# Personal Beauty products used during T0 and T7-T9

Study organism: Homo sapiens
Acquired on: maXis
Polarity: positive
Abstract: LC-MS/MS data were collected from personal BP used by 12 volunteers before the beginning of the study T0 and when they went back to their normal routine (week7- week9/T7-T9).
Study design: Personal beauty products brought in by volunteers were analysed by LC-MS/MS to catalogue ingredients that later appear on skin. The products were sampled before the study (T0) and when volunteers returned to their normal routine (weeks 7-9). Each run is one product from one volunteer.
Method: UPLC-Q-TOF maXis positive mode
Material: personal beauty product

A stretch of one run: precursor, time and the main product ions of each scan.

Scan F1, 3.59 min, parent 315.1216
mzs: [149.0579, 275.1467, 252.9002, 200.0201, 151.0590, 276.1554, 145.0171, 99.1094, 273.1146, 157.0847, 253.2164, 257.1512, 257.0715, 278.1014, 151.0126]
intensities: [1000, 463, 308, 257, 252, 238, 229, 224, 224, 206, 182, 168, 150, 145, 93]

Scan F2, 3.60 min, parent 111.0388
mzs: [87.0050, 99.0131, 108.0256, 88.0242, 97.0285, 77.9942]
intensities: [1000, 385, 385, 260, 237, 95]

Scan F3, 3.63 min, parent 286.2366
mzs: [286.2366, 282.2209, 239.0733, 225.1873, 99.1153, 97.1068, 201.0900, 268.0134, 200.9941, 265.2671, 222.8990, 269.1896, 127.1464, 180.0938, 165.0545]
intensities: [1000, 615, 571, 561, 527, 517, 494, 461, 428, 406, 396, 396, 363, 341, 308]

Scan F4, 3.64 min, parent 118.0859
mzs: [118.0854, 99.9464]
intensities: [1000, 188]

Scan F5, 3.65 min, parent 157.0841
mzs: [157.0828, 148.0542, 114.0499, 116.9749, 95.0840]
intensities: [1000, 264, 230, 146, 142]

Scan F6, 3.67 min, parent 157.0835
mzs: [157.0829, 97.9904, 115.9665, 114.9689, 114.0520]
intensities: [1000, 652, 500, 393, 295]

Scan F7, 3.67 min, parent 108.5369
mzs: [98.5109, 87.0020, 97.5167, 89.5039, 96.5161, 98.3588, 99.9504, 100.2826, 99.0837]
intensities: [1000, 729, 655, 320, 291, 217, 167, 123, 113]

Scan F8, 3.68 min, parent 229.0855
mzs: [229.0832, 113.0986, 137.0591, 159.1396, 130.9335, 196.1395, 127.1128, 150.1320, 105.0482, 149.0791, 187.1190, 212.0120, 164.0320, 208.1136, 174.1359, 151.0390, 150.0663, 212.1017, 101.9659, 89.0568]
intensities: [1000, 503, 483, 483, 456, 456, 403, 369, 356, 356, 356, 349, 315, 309, 282, 269, 242, 221, 188, 148]

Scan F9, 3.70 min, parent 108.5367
mzs: [87.0034, 97.0285, 90.9465, 87.0569]
intensities: [1000, 265, 167, 64]

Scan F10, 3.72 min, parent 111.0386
mzs: [96.0069, 87.0064, 107.8561, 79.0158]
intensities: [1000, 897, 235, 206]

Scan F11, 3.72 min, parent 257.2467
mzs: [257.2454, 213.0058, 239.1930, 239.1550, 189.1202, 182.9785, 227.1005, 239.0332, 157.1245, 140.0660, 236.0000, 239.0823, 209.9932]
intensities: [1000, 517, 508, 475, 418, 377, 361, 344, 336, 312, 312, 303, 188]

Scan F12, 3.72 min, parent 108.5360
mzs: [87.0055, 96.0089, 90.9465]
intensities: [1000, 837, 696]

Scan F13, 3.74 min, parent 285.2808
mzs: [142.1632, 99.1232, 143.1414, 154.1386, 168.1542, 215.1613, 244.8932, 220.9946, 157.0797, 281.0831, 161.0386]
intensities: [1000, 965, 914, 828, 793, 776, 776, 724, 604, 379, 276]

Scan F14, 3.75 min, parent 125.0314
mzs: [101.5263, 84.9588]
intensities: [1000, 983]

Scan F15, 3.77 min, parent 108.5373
mzs: [98.5127, 87.0044, 97.5128]
intensities: [1000, 592, 304]

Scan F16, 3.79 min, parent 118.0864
mzs: [118.0850, 81.0379]
intensities: [1000, 183]

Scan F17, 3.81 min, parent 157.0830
mzs: [157.0816, 121.0303, 126.9470, 113.0373]
intensities: [1000, 621, 583, 463]

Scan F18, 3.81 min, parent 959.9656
mzs: [959.9595, 157.0798, 293.0026, 552.1580, 481.2170, 922.0536, 813.4393, 456.1535, 642.0066, 616.2333, 652.9381, 739.4140, 464.9978, 467.7841, 646.8818, 495.0302, 605.1795, 762.3642, 420.1531, 751.6053, 760.5155, 634.2578, 796.4453, 355.7188, 729.1249, 615.8386, 758.2474, 627.2976, 470.2425, 732.9089, 667.3728, 637.9430, 256.9059, 649.3516, 839.4768, 639.7268]
intensities: [1000, 317, 296, 285, 280, 280, 253, 247, 247, 242, 242, 242, 237, 210, 210, 199, 199, 199, 194, 194, 194, 183, 183, 156, 156, 151, 151, 145, 129, 124, 97, 86, 81, 70, 70, 54]

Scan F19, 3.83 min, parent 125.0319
mzs: [125.0291, 93.0229, 84.9588, 90.0162]
intensities: [1000, 871, 600, 341]

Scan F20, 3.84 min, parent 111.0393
mzs: [90.0086, 102.0401, 100.0120, 96.0109, 88.0233, 108.0173, 97.0285, 101.9036, 88.0615]
intensities: [1000, 1000, 916, 879, 843, 832, 723, 289, 145]

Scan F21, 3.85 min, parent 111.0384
mzs: [99.0111, 87.0024, 88.0250, 96.0064, 97.0273, 100.0305, 105.0135, 89.8860, 101.1164, 97.0696]
intensities: [1000, 662, 508, 485, 477, 477, 431, 338, 261, 161]

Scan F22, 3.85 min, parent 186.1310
mzs: [163.1137, 186.1306, 181.1247, 117.0716, 164.1144, 101.9799, 127.0925, 143.9953, 97.0617, 111.0612, 125.9847, 77.0036, 125.0279, 99.0641, 84.9588, 151.0712, 127.1150, 145.1009, 152.0233, 182.1244, 107.0483]
intensities: [1000, 549, 543, 391, 375, 353, 348, 342, 337, 321, 321, 293, 283, 277, 255, 223, 185, 185, 185, 136, 65]

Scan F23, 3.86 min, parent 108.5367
mzs: [98.5102, 97.5147, 96.0089, 89.5073, 99.5651, 98.7791]
intensities: [1000, 462, 407, 393, 228, 83]

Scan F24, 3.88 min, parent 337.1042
mzs: [337.1064, 276.8762, 222.1073, 223.9927, 254.0049, 275.9342, 295.0034, 297.9027, 307.1486, 315.1402, 238.0018, 244.8934, 117.0889, 293.1216, 275.1587, 296.1245, 309.0468, 255.1055, 305.2353, 314.1454, 309.1342, 171.1684, 297.1277, 332.1447, 291.1271, 240.2182]
intensities: [1000, 522, 448, 448, 434, 419, 412, 404, 390, 375, 360, 353, 309, 309, 294, 294, 294, 287, 272, 265, 243, 235, 213, 213, 110, 88]

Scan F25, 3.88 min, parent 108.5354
mzs: [98.5135, 87.0013]
intensities: [1000, 260]

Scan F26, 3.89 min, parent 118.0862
mzs: [118.0877, 91.8627, 108.0070, 99.9881]
intensities: [1000, 229, 162, 147]

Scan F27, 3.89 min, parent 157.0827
mzs: [157.0824, 139.0141, 147.0496, 99.9961, 106.9908, 132.9751]
intensities: [1000, 548, 513, 496, 478, 383]

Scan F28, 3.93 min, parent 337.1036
mzs: [337.1015, 169.1301, 291.1214, 299.1047, 203.0878, 121.1002, 309.1376, 165.0392, 257.1129, 154.0226, 333.1490, 201.0476, 247.0571, 157.0548, 257.1384, 271.0977, 315.1507, 273.1145, 277.8826, 279.0670, 247.0165, 292.8969, 278.1809, 314.1315, 292.1353, 205.0361, 229.1063, 317.1761, 275.8813, 327.3649, 272.1036]
intensities: [1000, 214, 214, 206, 195, 190, 174, 158, 144, 139, 136, 134, 134, 123, 123, 115, 115, 112, 110, 110, 107, 102, 96, 96, 94, 86, 67, 61, 48, 40, 32]

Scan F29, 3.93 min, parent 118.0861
mzs: [118.0862, 88.5042]
intensities: [1000, 188]

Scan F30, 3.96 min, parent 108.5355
mzs: [87.0051, 98.8978, 99.1273]
intensities: [1000, 475, 443]
